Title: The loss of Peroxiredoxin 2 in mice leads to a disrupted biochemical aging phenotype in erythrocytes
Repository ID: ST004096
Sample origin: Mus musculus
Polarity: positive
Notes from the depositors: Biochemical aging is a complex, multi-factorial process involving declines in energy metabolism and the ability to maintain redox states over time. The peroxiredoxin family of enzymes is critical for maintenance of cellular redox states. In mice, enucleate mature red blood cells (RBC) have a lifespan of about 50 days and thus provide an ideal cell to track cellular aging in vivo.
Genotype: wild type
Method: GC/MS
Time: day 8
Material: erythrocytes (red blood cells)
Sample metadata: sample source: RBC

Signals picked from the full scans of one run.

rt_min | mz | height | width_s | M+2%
14.72 | 184.2 | 4.3e5 | 1 | -
14.72 | 195.2 | 4.2e5 | 1 | -
14.72 | 53.1 | 4.2e5 | 1 | -
14.72 | 183.2 | 4.2e5 | 1 | -
14.72 | 61.1 | 4.1e5 | 1 | -
14.72 | 89.1 | 4.1e5 | 1 | -
14.72 | 231.2 | 3.9e5 | 1 | -
14.72 | 311.3 | 3.8e5 | 1 | -
14.72 | 176.2 | 3.6e5 | 2 | -
14.72 | 182.1 | 3.4e5 | 1 | -
14.72 | 283.2 | 3.4e5 | 2 | -
14.72 | 300.3 | 3.3e5 | 1 | -
14.72 | 314.2 | 3.2e5 | 2 | -
14.72 | 299.4 | 3.2e5 | 1 | -
14.72 | 90.1 | 3.1e5 | 2 | -
14.72 | 154.3 | 3.1e5 | 2 | -
14.72 | 351.5 | 3.0e5 | 2 | -
14.72 | 324.6 | 3.0e5 | 2 | -
14.72 | 170.1 | 2.9e5 | 1 | -
14.72 | 194.3 | 2.8e5 | 2 | -
14.73 | 104.1 | 5.6e5 | 2 | -
14.73 | 66.3 | 4.9e5 | 1 | -
15.03 | 206.3 | 4.1e5 | 3 | -
15.10 | 72.5 | 4.2e5 | 3 | -
15.19 | 206.6 | 6.1e5 | 2 | -
15.34 | 206.5 | 4.3e5 | 2 | -
15.37 | 206.2 | 4.1e5 | 2 | -
15.44 | 206.3 | 3.8e5 | 2 | -
15.48 | 72.5 | 4.9e5 | 3 | -
15.57 | 280.6 | 3.2e5 | 1 | -
15.73 | 206.5 | 2.8e5 | 2 | -
15.87 | 191.1 | 3.3e5 | 7 | -
15.88 | 311.3 | 4.1e5 | 3 | -
15.92 | 206.3 | 3.7e5 | 7 | -
15.99 | 280.6 | 2.7e5 | 1 | -
16.02 | 96.1 | 3.0e5 | 6 | -
16.06 | 146.6 | 3.3e5 | 2 | -
16.10 | 206.6 | 4.7e5 | 4 | -
16.21 | 206.6 | 8.5e5 | 2 | -
16.27 | 72.7 | 8.3e5 | 2 | -
